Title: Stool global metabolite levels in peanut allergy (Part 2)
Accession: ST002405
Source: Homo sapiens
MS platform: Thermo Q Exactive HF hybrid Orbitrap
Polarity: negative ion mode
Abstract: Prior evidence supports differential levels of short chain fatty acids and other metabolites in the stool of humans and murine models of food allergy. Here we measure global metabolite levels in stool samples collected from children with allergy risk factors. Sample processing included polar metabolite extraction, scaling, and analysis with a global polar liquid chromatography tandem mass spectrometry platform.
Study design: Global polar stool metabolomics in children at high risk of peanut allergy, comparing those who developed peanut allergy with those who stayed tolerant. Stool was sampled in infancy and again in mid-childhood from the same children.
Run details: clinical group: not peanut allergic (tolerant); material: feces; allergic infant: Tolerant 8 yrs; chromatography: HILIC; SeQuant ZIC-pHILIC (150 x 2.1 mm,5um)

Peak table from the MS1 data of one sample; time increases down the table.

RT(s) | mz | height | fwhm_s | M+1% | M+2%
885 | 150.9617 | 4.4e4 | 10 | - | -
885 | 111.0191 | 4.3e4 | 44 | - | -
885 | 110.9690 | 4.3e4 | 11 | - | -
885 | 189.0399 | 4.0e4 | 15 | - | -
886 | 89.0024 | 6.4e4 | 9 | - | -
886 | 89.0388 | 4.0e4 | 17 | - | -
888 | 261.0727 | 3.9e4 | 10 | - | -
889 | 210.9718 | 1.0e5 | 10 | - | -
889 | 88.9720 | 8.9e4 | 6 | - | -
889 | 231.0507 | 8.5e4 | 7 | - | -
889 | 200.9647 | 6.1e4 | 7 | - | -
889 | 219.0506 | 5.4e4 | 15 | - | -
889 | 246.0616 | 4.5e4 | 12 | - | -
889 | 262.9531 | 4.4e4 | 5 | - | -
890 | 205.0348 | 9.0e4 | 11 | - | -
890 | 288.9493 | 7.7e4 | 11 | - | -
890 | 91.0389 | 6.4e4 | 33 | - | -
890 | 221.0298 | 6.3e4 | 9 | - | -
890 | 182.9964 | 4.8e4 | 6 | - | -
891 | 241.0020 | 1.8e5 | 6 | - | -
892 | 208.9367 | 5.7e4 | 10 | - | -
892 | 270.9250 | 4.0e4 | 6 | - | -
894 | 115.0756 | 1.3e5 | 62 | - | -
894 | 96.9769 | 1.2e5 | 7 | - | -
894 | 88.9715 | 8.9e4 | 8 | - | -
894 | 117.0184 | 5.8e4 | 6 | - | -
894 | 318.9973 | 5.4e4 | 8 | - | -
895 | 194.8771 | 1.9e5 | 6 | - | -
895 | 152.9168 | 7.8e4 | 15 | - | -
895 | 105.9349 | 5.6e4 | 19 | - | -
895 | 89.0079 | 4.9e4 | 8 | - | -
895 | 94.9625 | 4.0e4 | 8 | - | -
896 | 176.9163 | 7.2e4 | 12 | - | -
896 | 91.0389 | 6.7e4 | 11 | - | -
896 | 136.9519 | 5.5e4 | 15 | - | -
896 | 434.8254 | 4.6e4 | 12 | - | -
898 | 174.9368 | 2.1e5 | 14 | - | -
898 | 236.9376 | 1.5e5 | 10 | - | -
898 | 97.9582 | 1.0e5 | 12 | - | -
898 | 456.8079 | 8.2e4 | 13 | - | -
898 | 74.9896 | 6.2e4 | 218 | - | -
899 | 195.9262 | 2.2e5 | 12 | - | -
899 | 314.8766 | 1.5e5 | 12 | - | -
899 | 336.8585 | 1.5e5 | 15 | - | -
899 | 254.8940 | 7.9e4 | 10 | - | -
899 | 117.0184 | 7.6e4 | 74 | - | -
899 | 89.0383 | 5.2e4 | 16 | - | -
899 | 98.0236 | 5.1e4 | 33 | - | -
899 | 136.9393 | 4.6e4 | 14 | 16 | -
900 | 96.9420 | 1.9e5 | 6 | - | -
900 | 180.9418 | 1.0e5 | 15 | - | -
900 | 238.8911 | 8.7e4 | 21 | - | -
900 | 218.9045 | 7.0e4 | 15 | - | -
900 | 93.0003 | 6.0e4 | 114 | - | -
900 | 336.1603 | 5.0e4 | 18 | - | -
900 | 135.0444 | 4.3e4 | 25 | - | -
900 | 300.3488 | 4.1e4 | 6 | - | -
900 | 103.9979 | 4.1e4 | 48 | - | -
900 | 94.9961 | 3.9e4 | 26 | - | -
901 | 96.9413 | 2.7e5 | 5 | - | -
901 | 165.0551 | 6.4e4 | 64 | - | -
901 | 168.9626 | 6.2e4 | 9 | - | -
904 | 96.9765 | 1.7e5 | 10 | - | -
904 | 137.0237 | 3.9e4 | 11 | - | -
905 | 288.9868 | 9.6e4 | 8 | - | -
905 | 270.9249 | 4.0e4 | 8 | - | -
906 | 294.9930 | 4.8e4 | 9 | - | -
906 | 89.0389 | 4.2e4 | 15 | - | -
906 | 232.9757 | 4.2e4 | 19 | - | -
906 | 94.9629 | 3.9e4 | 21 | - | -
908 | 158.9339 | 1.3e5 | 29 | - | -
908 | 275.0232 | 7.4e4 | 10 | - | -
908 | 129.0186 | 6.9e4 | 13 | - | -
908 | 92.0205 | 6.8e4 | 153 | - | -
908 | 111.0190 | 5.0e4 | 30 | - | -
908 | 260.8730 | 4.7e4 | 24 | - | -
908 | 114.0551 | 4.1e4 | 15 | - | -
909 | 187.0243 | 9.7e4 | 9 | - | -
909 | 224.9059 | 5.7e4 | 16 | - | -
910 | 189.0400 | 2.7e5 | 9 | 7 | -
911 | 91.0388 | 6.9e4 | 19 | - | -
914 | 95.9791 | 8.4e4 | 53 | - | -
915 | 163.4934 | 1.6e5 | 17 | 19 | -
915 | 351.0566 | 6.8e4 | 19 | 12 | -
915 | 89.0081 | 4.7e4 | 21 | - | -
916 | 205.0349 | 1.8e5 | 17 | - | -
916 | 174.9816 | 1.4e5 | 9 | - | -
916 | 101.0234 | 8.3e4 | 55 | - | -
916 | 129.0549 | 5.8e4 | 50 | - | -
916 | 134.9604 | 5.7e4 | 27 | - | -
916 | 93.0002 | 5.3e4 | 26 | - | -
918 | 175.0657 | 1.8e5 | 5 | 9 | -
918 | 131.0341 | 5.7e4 | 25 | - | -
919 | 80.0106 | 7.1e4 | 143 | - | -
920 | 128.0344 | 4.1e4 | 19 | - | -
922 | 197.0061 | 8.4e4 | 13 | - | -
922 | 89.0084 | 4.2e4 | 15 | - | -
925 | 143.1071 | 2.1e5 | 273 | - | -
925 | 87.0077 | 7.6e4 | 66 | - | -
925 | 114.0551 | 4.1e4 | 26 | - | -
926 | 118.9413 | 4.0e4 | 10 | - | -
927 | 140.9648 | 4.6e4 | 26 | - | -
933 | 89.0387 | 4.4e4 | 15 | - | -
938 | 122.9667 | 1.3e5 | 32 | - | -
940 | 91.0389 | 7.0e4 | 47 | - | -
942 | 93.0003 | 4.8e4 | 31 | - | -
942 | 89.0383 | 4.4e4 | 18 | - | -
953 | 161.0926 | 5.9e4 | 28 | 4 | -
953 | 111.0191 | 4.3e4 | 54 | - | -
956 | 89.0084 | 4.3e4 | 9 | - | -
957 | 134.9604 | 6.2e4 | 53 | - | -
961 | 89.0080 | 4.3e4 | 11 | - | -
962 | 307.1510 | 9.0e4 | 52 | 13 | -
965 | 122.9913 | 1.0e5 | 16 | - | -
965 | 94.9627 | 3.9e4 | 11 | - | -
966 | 201.9937 | 8.7e4 | 18 | - | -
966 | 101.0234 | 6.7e4 | 122 | - | -
967 | 89.0388 | 4.3e4 | 10 | - | -
967 | 207.5015 | 4.0e4 | 18 | - | -
971 | 302.0515 | 5.9e4 | 18 | - | -
972 | 96.9763 | 4.6e4 | 24 | - | -
972 | 151.0394 | 4.3e4 | 11 | - | -
975 | 89.0082 | 4.4e4 | 21 | - | -
977 | 170.9251 | 1.1e5 | 14 | - | -
977 | 172.9222 | 5.5e4 | 15 | - | -
977 | 117.0184 | 4.5e4 | 48 | - | -
979 | 82.9450 | 6.6e4 | 14 | - | -
979 | 128.9322 | 4.0e4 | 13 | - | -
979 | 84.9420 | 3.9e4 | 11 | - | -
980 | 261.0073 | 2.0e5 | 18 | 7 | 4
980 | 126.9350 | 5.9e4 | 13 | - | -
980 | 129.0549 | 4.6e4 | 66 | - | -
981 | 129.9992 | 1.9e5 | 20 | - | -
981 | 122.9667 | 1.5e5 | 46 | - | -
981 | 165.0551 | 4.0e4 | 121 | - | -
982 | 74.9927 | 1.2e5 | 81 | - | -
984 | 143.1070 | 1.5e5 | 13 | - | -
985 | 201.1352 | 8.8e4 | 22 | - | -
985 | 105.9350 | 4.2e4 | 57 | - | -
985 | 263.0971 | 4.0e4 | 48 | - | -
986 | 156.9425 | 1.3e5 | 84 | - | -
986 | 235.9532 | 6.2e4 | 240 | - | -
986 | 140.9648 | 5.4e4 | 52 | - | -
988 | 117.0185 | 4.6e4 | 11 | - | -
989 | 91.0389 | 7.0e4 | 120 | - | -
989 | 96.9763 | 4.2e4 | 15 | - | -
991 | 134.9604 | 5.6e4 | 64 | - | -
995 | 281.1076 | 8.4e4 | 48 | - | -
1001 | 93.0178 | 4.0e4 | 12 | - | -
1002 | 288.0360 | 8.9e4 | 14 | 9 | -
1002 | 140.9648 | 6.0e4 | 16 | 14 | -
1005 | 116.9277 | 4.4e4 | 36 | - | -
1009 | 105.9350 | 4.8e4 | 22 | - | -
1009 | 89.0081 | 4.5e4 | 33 | - | -
1011 | 111.0191 | 3.9e4 | 9 | - | -
1013 | 122.9667 | 1.7e5 | 64 | - | -
1014 | 89.0382 | 4.3e4 | 12 | - | -
1017 | 111.0191 | 3.9e4 | 18 | - | -
1018 | 94.9626 | 4.0e4 | 18 | - | -
1021 | 116.9277 | 4.7e4 | 24 | - | -
1026 | 105.9349 | 4.9e4 | 30 | - | -
1026 | 96.9763 | 4.0e4 | 25 | - | -
1031 | 93.0003 | 5.7e4 | 127 | - | -
1032 | 89.0382 | 3.9e4 | 10 | - | -
1036 | 89.0388 | 4.3e4 | 13 | - | -
1040 | 89.0083 | 4.5e4 | 16 | - | -
1042 | 287.1360 | 6.9e4 | 38 | 15 | -
1042 | 209.0086 | 6.6e4 | 13 | 12 | -
1042 | 96.9763 | 4.2e4 | 14 | - | -
1042 | 94.9918 | 4.1e4 | 9 | - | -
1042 | 158.9848 | 4.0e4 | 5 | - | -
1047 | 183.0745 | 4.9e4 | 26 | - | -
1048 | 94.9919 | 4.0e4 | 7 | - | -
1051 | 129.0549 | 4.6e4 | 29 | - | -
1051 | 105.9350 | 4.5e4 | 26 | - | -
1053 | 246.9915 | 7.4e4 | 20 | 10 | -
1053 | 117.0184 | 5.8e4 | 79 | - | -
1053 | 94.9626 | 4.0e4 | 15 | - | -
1055 | 183.1246 | 2.0e5 | 27 | - | -
1056 | 143.1071 | 2.0e5 | 342 | - | -
1056 | 129.0549 | 5.1e4 | 54 | - | -
1057 | 246.1205 | 1.4e5 | 28 | 7 | -
1057 | 355.2097 | 8.2e4 | 21 | - | -
1057 | 134.9604 | 7.3e4 | 66 | - | -
1058 | 122.9667 | 1.4e5 | 22 | - | -
1060 | 89.0080 | 5.0e4 | 23 | - | -
1060 | 158.4465 | 4.2e4 | 11 | - | -
1061 | 105.9350 | 4.0e4 | 24 | - | -
1062 | 89.0382 | 4.9e4 | 8 | - | -
1062 | 96.9763 | 4.5e4 | 18 | - | -
1062 | 165.0551 | 4.4e4 | 51 | - | -
1063 | 317.9745 | 1.9e5 | 22 | 10 | -
1063 | 237.0098 | 1.5e5 | 23 | 9 | 6
1063 | 116.9275 | 6.1e4 | 9 | - | -
1067 | 96.9763 | 4.6e4 | 30 | - | -
1069 | 116.9277 | 5.0e4 | 27 | - | -
1079 | 122.9667 | 1.5e5 | 29 | - | -
1079 | 244.1663 | 4.1e4 | 23 | - | -
1080 | 89.0384 | 4.7e4 | 25 | - | -
1087 | 115.0392 | 4.3e4 | 54 | - | -
